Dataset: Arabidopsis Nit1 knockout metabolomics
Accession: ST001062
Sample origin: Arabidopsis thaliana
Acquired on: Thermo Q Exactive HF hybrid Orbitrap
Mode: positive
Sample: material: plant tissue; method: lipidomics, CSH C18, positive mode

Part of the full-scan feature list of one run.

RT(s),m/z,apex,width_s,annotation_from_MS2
311,619.531,7.2e6,3,C39H70O5 [M+H]+
312,556.531,7.5e6,3,
312,965.619,2.3e7,3,
312,149.024,2.2e7,3,C8H5O3+
312,445.368,1.2e7,3,C29H49O3+
312,391.285,7.6e6,70,
313,919.559,7.4e6,3,
313,431.385,6.8e6,5,
314,430.381,1.9e7,5,
314,429.373,1.0e7,4,
317,907.524,2.2e8,6,
317,772.586,7.1e7,2,C43H82NO8P [M+H]+
317,149.024,2.2e7,5,C8H5O3+
317,577.520,1.3e7,5,C37H69O4+
317,929.505,1.2e7,2,
317,953.618,9.4e6,2,
317,766.561,8.1e6,6,PG 34:1; C40H77O10P [M+NH4]+
317,948.663,6.3e6,2,
318,397.383,2.1e7,2,
318,768.555,1.7e7,3,
318,392.779,8.3e6,3,
318,798.602,2.2e7,3,C45H85NO8P+
318,784.550,1.4e7,3,
318,812.618,7.8e6,3,C46H87NO8P+
318,716.524,7.5e6,3,PE 34:2; C39H74NO8P [M+H]+
319,742.540,1.7e8,3,PE 36:3; C41H76NO8P [M+H]+
319,680.599,7.6e6,5,C45H78NO3+
319,764.522,6.0e6,4,C41H76NO8P [M+Na]+
320,789.550,6.7e6,3,
320,784.592,6.4e6,5,
321,149.024,2.5e7,9,C8H5O3+
321,734.571,1.8e7,3,
323,915.603,1.9e7,4,
323,910.648,1.5e7,4,
324,611.556,8.2e6,7,
324,637.481,1.6e7,2,
324,629.567,6.0e6,3,C45H73O+
325,632.526,7.5e7,3,DG 36:5; C39H66O5 [M+NH4]+
326,782.568,7.7e6,4,C42H82NNaO8P+
326,760.587,5.0e8,3,C42H82NO8P [M+H]+
326,579.535,3.5e7,3,C37H71O4+
326,768.576,2.5e7,3,PG 34:0; C40H79O10P [M+NH4]+
326,730.539,7.9e6,3,PE 35:2; C40H76NO8P [M+H]+
326,941.619,7.9e6,6,
326,751.550,7.7e6,3,
327,772.594,1.2e8,3,
327,936.663,3.7e7,3,
327,313.274,1.1e7,3,C19H37O3+
327,575.504,6.2e6,3,C37H67O4+
329,777.550,2.4e7,5,
330,149.024,2.2e7,9,C8H5O3+
332,798.610,1.4e7,3,
332,907.524,5.7e7,4,
332,803.566,1.4e7,3,
333,494.567,8.4e7,4,C34H72N+
334,905.580,6.6e6,3,
335,808.584,1.6e7,4,
335,786.603,4.3e8,4,C44H85NO8P+
336,962.679,1.4e7,3,
337,718.539,1.4e7,3,PE 34:1; C39H76NO8P [M+H]+
337,812.618,1.3e7,4,C46H87NO8P+
337,967.634,9.6e6,3,
339,149.024,2.3e7,4,C8H5O3+
339,803.566,2.0e7,3,
339,798.610,1.1e7,3,
339,800.656,8.1e6,4,
344,749.624,2.0e7,4,C53H81O2+
344,789.617,8.8e6,4,
345,784.662,4.0e7,4,
345,774.602,7.1e6,4,
346,744.556,4.7e7,4,
347,812.618,1.4e7,3,PC 38:3; C46H86NO8P [M+H]+
349,149.024,2.7e7,10,C8H5O3+
351,636.557,1.1e7,3,
351,749.625,6.1e6,3,C53H81O2+
351,608.526,1.6e8,3,
351,613.481,5.0e7,3,
351,784.662,8.4e6,4,
351,591.499,7.4e6,3,
352,634.542,3.6e7,3,
352,639.497,1.2e7,3,
353,663.455,1.9e8,3,
353,680.482,8.1e7,3,
353,750.560,5.4e7,2,
353,708.514,2.4e7,4,
353,552.536,2.3e7,3,Cer 35:1;O2; C35H69NO3 [M+H]+
353,764.575,2.0e7,3,
353,534.525,8.3e6,3,Cer 35:1;O2; C35H69NO3 [M+H-H2O]+
353,685.437,7.5e6,4,
358,779.566,3.0e7,4,
358,774.610,2.4e7,4,
358,149.024,2.3e7,4,C8H5O3+
361,749.624,1.1e7,4,C53H81O2+
361,938.679,5.9e6,3,
361,149.024,2.3e7,2,C8H5O3+
361,550.630,2.2e7,4,
361,943.634,1.2e7,4,
363,149.024,2.3e7,4,C8H5O3+
363,186.058,1.2e7,59,
365,788.618,5.3e7,3,C44H87NO8P+
365,816.657,2.8e7,6,
365,784.662,1.7e7,4,
365,864.655,1.3e7,6,
365,838.639,7.7e6,5,
366,805.581,7.9e6,4,
366,149.024,2.3e7,4,C8H5O3+
368,842.673,4.6e7,6,
368,680.621,8.0e6,6,C42H82NO5+
368,885.554,4.8e7,3,
370,893.544,6.0e8,5,
370,892.537,5.7e7,5,
370,223.382,6.5e6,5,
371,149.024,1.4e7,2,C8H5O3+
373,522.598,1.5e7,5,
373,768.579,1.0e7,4,
374,748.661,9.4e6,8,C50H86NO3+
374,844.608,6.7e6,4,PS 40:2; C46H86NO10P [M+H]+
376,679.619,3.7e7,5,
376,749.624,7.2e6,3,C53H81O2+
377,697.630,2.4e7,4,C50H81O+
377,732.667,1.4e7,4,C50H86NO2+
377,149.024,2.3e7,9,C8H5O3+
377,737.622,9.9e6,7,
378,885.554,1.4e7,4,
379,610.542,1.1e8,3,
379,615.497,3.2e7,5,
379,784.662,1.6e7,5,
379,638.573,6.4e6,4,
383,149.024,2.6e7,6,C8H5O3+
383,636.557,7.1e6,5,DG 36:3; C39H70O5 [M+NH4]+
385,772.587,6.7e6,4,
385,870.624,7.3e6,5,PS 42:3; C48H88NO10P [M+H]+
387,149.024,2.8e7,2,C8H5O3+
388,580.546,2.3e7,5,
388,565.568,1.1e7,3,
388,915.526,6.5e6,5,
389,893.544,1.4e8,3,
389,892.536,8.1e6,3,
391,636.557,9.5e6,4,DG 36:3; C39H70O5 [M+NH4]+
391,149.024,2.5e7,4,C8H5O3+
393,679.619,7.9e6,5,
394,149.024,2.3e7,3,C8H5O3+
395,149.024,2.5e7,2,C8H5O3+
395,680.621,7.8e6,7,C42H81NO5 [M+H]+
397,149.024,2.4e7,4,C8H5O3+
398,545.509,1.3e7,4,
401,789.617,1.6e7,4,
401,784.662,4.9e7,5,
401,749.624,4.4e7,4,
402,149.024,2.5e7,4,C8H5O3+
404,548.505,6.9e7,3,C35H66NO3+
404,844.689,4.3e7,4,C48H93NO10 [M+H]+
404,682.636,6.6e6,4,C42H84NO5+
408,866.671,1.8e7,7,C48H93NO10 [M+Na]+
410,149.024,2.8e7,6,C8H5O3+
411,872.638,9.9e6,5,
415,149.024,2.7e7,6,C8H5O3+
419,149.024,2.8e7,2,C8H5O3+
419,638.573,8.5e6,3,DG 36:2; C39H72O5 [M+NH4]+
419,643.528,6.9e6,3,
422,149.024,2.5e7,3,C8H5O3+
423,816.724,1.0e7,5,
424,149.024,2.6e7,3,C8H5O3+
424,800.618,1.5e7,3,PE 40:2; C45H86NO8P [M+H]+
426,784.661,1.0e7,3,
426,798.641,9.1e6,5,
428,747.681,1.3e7,6,
428,593.599,7.5e6,3,
428,805.685,6.6e6,6,
429,765.692,7.8e6,5,
429,800.729,7.0e6,5,
432,787.601,6.9e6,3,
433,782.646,2.1e7,3,
433,747.609,1.7e7,4,
435,826.634,8.7e6,5,PE 42:3; C47H88NO8P [M+H]+
436,871.575,1.2e9,5,
436,217.890,1.3e7,5,
436,217.897,8.0e6,5,
436,218.140,8.0e6,5,
438,682.635,1.5e7,3,C42H83NO5 [M+H]+
438,893.556,1.1e7,8,
441,149.024,2.8e7,8,C8H5O3+
441,787.601,6.3e6,5,
442,508.546,1.8e7,4,
442,747.609,1.5e7,7,
443,894.701,8.5e6,3,
444,872.718,3.9e7,4,
444,710.667,6.0e6,4,C44H87NO5 [M+H]+
445,832.242,1.0e8,4,
445,854.688,3.9e7,4,C53H92NO7+
445,814.672,1.2e7,3,
447,871.575,5.7e8,4,
447,648.609,2.3e8,3,
447,614.574,3.3e7,4,
447,613.572,2.8e7,3,
447,893.556,1.8e7,4,
447,782.646,1.6e7,10,
447,579.535,1.5e7,4,C37H71O4+
447,630.598,9.4e6,4,
447,619.528,8.0e6,4,
447,808.550,6.4e6,4,
447,784.659,7.7e6,5,
451,149.024,3.5e7,4,C8H5O3+
451,620.577,6.6e6,4,C43H74NO+
454,666.641,1.2e7,4,C42H84NO4+
456,301.141,5.9e6,9,
457,149.024,2.9e7,4,C8H5O3+
460,732.667,9.2e6,4,C50H86NO2+
462,768.667,2.1e8,4,
462,828.649,3.7e7,4,PE 42:2; C47H90NO8P [M+H]+
462,773.621,1.7e7,4,
462,751.640,9.2e6,4,C53H83O2+
463,648.609,1.2e8,4,
464,650.616,1.6e7,4,
464,613.572,1.1e7,4,
466,149.024,3.2e7,5,C8H5O3+
471,149.024,3.5e7,2,C8H5O3+
471,856.704,3.8e7,3,
471,668.656,2.0e7,3,
471,861.659,1.0e7,4,
471,397.383,6.6e6,3,
474,149.024,3.2e7,8,C8H5O3+
475,906.261,1.8e8,4,
478,301.141,6.8e6,8,
482,536.577,1.9e7,3,
483,149.024,3.3e7,6,C8H5O3+
484,814.672,2.7e7,4,
484,642.604,7.8e7,4,DG 36:0; C39H76O5 [M+NH4]+
484,607.567,4.8e7,4,C39H75O4+
484,341.305,6.8e6,4,C21H41O3+
485,647.559,2.6e7,6,
487,149.024,3.2e7,11,C8H5O3+
490,301.141,6.3e6,6,
493,694.672,8.1e6,5,
494,688.641,7.5e6,4,C48H82NO+
497,832.704,5.8e7,3,C51H94NO7+
497,397.383,2.8e7,3,
497,856.680,9.6e6,3,PE 44:2; C49H94NO8P [M+H]+
497,695.614,6.9e6,3,
498,537.445,7.2e7,5,
498,536.438,4.3e7,5,
498,837.659,8.9e6,5,
498,581.436,1.0e7,4,C41H57O2+
498,535.431,6.6e6,4,
500,716.672,1.1e9,5,
500,681.635,1.1e8,4,
500,698.661,4.7e7,4,
500,179.165,1.1e7,4,
500,179.170,7.6e6,4,
500,179.415,6.3e6,4,
500,477.446,6.2e6,4,C35H57+
501,850.618,7.8e6,4,
502,721.626,7.8e7,4,
502,676.604,7.9e6,5,C46H78NO2+
504,980.280,2.4e8,3,
504,149.024,2.8e7,6,C8H5O3+
506,714.656,9.3e6,5,
509,864.634,1.7e8,3,
509,149.024,3.6e7,5,C8H5O3+
509,886.616,2.4e7,3,
511,890.725,2.3e7,4,
511,812.657,1.7e7,4,
511,895.680,7.8e6,4,
514,666.583,6.2e6,5,C44H76NO3+
515,149.024,3.4e7,6,C8H5O3+
519,301.141,6.3e6,17,
519,149.024,3.3e7,3,C8H5O3+
520,716.672,8.5e6,4,
523,768.667,1.4e8,3,
523,149.024,4.4e7,2,C8H5O3+
523,751.640,1.9e7,3,C53H83O2+
523,773.621,1.5e7,4,
526,149.024,3.4e7,2,C8H5O3+
526,654.656,3.9e7,3,C45H84NO+
526,659.611,1.7e7,3,
526,619.619,1.0e7,3,C45H79+
528,149.024,3.8e7,4,C8H5O3+
531,1054.300,2.1e8,4,
534,149.024,3.3e7,5,C8H5O3+
535,892.741,4.2e7,4,TG 54:8; C57H94O6 [M+NH4]+
535,897.696,1.2e7,4,C57H94O6 [M+Na]+
538,149.024,3.6e7,4,C8H5O3+
539,301.141,9.3e6,17,
543,149.024,3.6e7,9,C8H5O3+
548,784.735,6.5e8,4,
548,749.697,5.1e7,4,
548,766.724,1.9e7,4,
548,196.180,6.8e6,3,
548,789.689,5.3e7,3,
550,149.024,2.9e7,3,C8H5O3+
553,149.024,4.6e7,9,C8H5O3+
554,301.141,7.8e6,4,
555,1128.318,1.5e8,3,
555,125.477,5.9e6,3,
558,766.651,7.2e8,4,
558,771.605,3.3e7,3,
558,749.624,2.3e7,4,
558,191.659,7.3e6,4,
559,894.756,4.2e7,4,
559,868.740,2.8e7,4,TG 52:6; C55H94O6 [M+NH4]+
559,899.711,8.7e6,5,
564,149.024,3.5e7,2,C8H5O3+
568,149.024,3.8e7,9,C8H5O3+
568,301.142,1.2e7,10,
572,722.719,4.5e7,4,C50H92NO+
572,687.682,6.7e6,4,C50H87+
575,1016.845,6.7e6,4,
575,149.024,4.4e7,9,C8H5O3+
582,870.756,2.6e7,3,TG 52:5; C55H96O6 [M+NH4]+
582,875.711,8.5e6,3,C55H96O6 [M+Na]+
582,896.772,1.7e7,5,TG 54:6; C57H98O6 [M+NH4]+
588,149.024,4.2e7,7,C8H5O3+
589,922.787,1.1e7,4,TG 56:7; C59H100O6 [M+NH4]+
591,852.797,3.9e7,4,
592,149.024,3.7e7,4,C8H5O3+
593,695.575,1.4e7,5,
594,395.368,2.3e7,4,
594,149.024,3.7e7,3,C8H5O3+
595,690.620,3.5e7,4,
596,704.635,5.4e7,4,C48H82NO2+
596,409.383,6.7e7,4,C30H49+
596,709.591,2.4e7,4,
600,149.024,4.2e7,4,C8H5O3+
601,301.141,9.3e6,6,
602,877.727,7.1e6,5,
604,872.772,1.8e7,5,
604,834.714,1.1e7,4,
605,149.024,3.8e7,2,C8H5O3+
605,409.383,1.7e7,3,C30H49+
605,704.635,1.7e7,3,C48H82NO2+
605,898.787,1.6e7,3,TG 54:5; C57H100O6 [M+NH4]+
605,709.591,8.0e6,3,
606,423.399,4.8e7,5,C31H51+
606,678.620,2.7e7,4,
606,383.368,2.2e7,4,C28H47+
606,724.610,8.1e6,5,
606,683.575,6.7e6,4,
607,718.651,4.1e7,4,C49H84NO2+
607,723.606,1.5e7,5,
609,924.803,2.9e7,3,TG 56:6; C59H102O6 [M+NH4]+
609,929.758,7.9e6,3,C59H102NaO6+
610,149.024,4.1e7,7,C8H5O3+
613,301.141,6.9e6,7,
613,790.781,9.5e6,3,
619,692.636,2.1e8,4,C47H82NO2+
619,397.383,1.5e8,5,
619,697.591,3.7e7,6,
619,545.509,6.4e6,4,
619,840.760,1.0e7,5,
620,395.368,1.9e7,5,
621,409.383,8.8e7,3,C30H49+
621,149.024,4.6e7,6,C8H5O3+
621,706.651,3.4e7,4,C48H84NO2+
621,396.371,5.9e6,6,
623,711.606,1.3e7,4,C48H80NaO2+
625,848.772,7.2e6,4,TG 50:2; C53H98O6 [M+NH4]+
625,874.787,8.4e6,4,
626,149.024,4.2e7,3,C8H5O3+
626,301.141,7.8e6,7,
629,931.774,8.6e6,5,C59H104O6 [M+Na]+
629,926.819,3.1e7,5,TG 56:5; C59H104O6 [M+NH4]+
629,900.803,1.3e7,7,
629,928.825,6.8e6,5,
630,149.024,4.5e7,7,C8H5O3+
630,927.822,1.9e7,5,
630,409.383,1.6e7,4,C30H49+
630,706.651,7.8e6,4,C48H84NO2+
631,423.399,5.5e7,3,C31H51+
631,720.667,2.7e7,3,C49H86NO2+
631,383.368,2.5e7,3,C28H47+
631,680.635,2.0e7,3,
631,725.622,1.1e7,3,C49H82NaO2+
632,952.835,6.9e6,5,TG 58:6; C61H106O6 [M+NH4]+
636,149.024,3.9e7,2,C8H5O3+
636,301.141,7.6e6,7,
641,842.776,9.7e6,4,
642,397.383,1.8e8,4,
642,696.658,1.7e7,4,
643,694.651,1.2e8,4,C47H80O2 [M+NH4]+
643,699.606,2.9e7,5,
643,545.509,9.5e6,8,
645,880.792,9.1e6,3,
645,992.844,6.2e6,3,
650,928.834,1.5e7,4,TG 56:4; C59H106O6 [M+NH4]+
650,902.819,1.4e7,4,TG 54:3; C57H104O6 [M+NH4]+
651,149.024,4.2e7,16,C8H5O3+
654,954.850,8.8e6,5,TG 58:5; C61H108O6 [M+NH4]+
657,869.834,2.4e7,4,
658,908.823,2.1e7,4,
658,874.790,6.4e6,5,
659,149.024,5.0e7,11,C8H5O3+
662,818.777,1.2e7,5,
664,545.509,1.3e7,5,
664,823.732,6.0e6,5,
665,149.024,4.3e7,3,C8H5O3+
666,908.824,7.1e6,4,
668,545.509,9.6e6,4,
668,1020.876,6.2e6,10,
669,149.024,4.4e7,9,C8H5O3+
670,948.855,2.3e7,4,
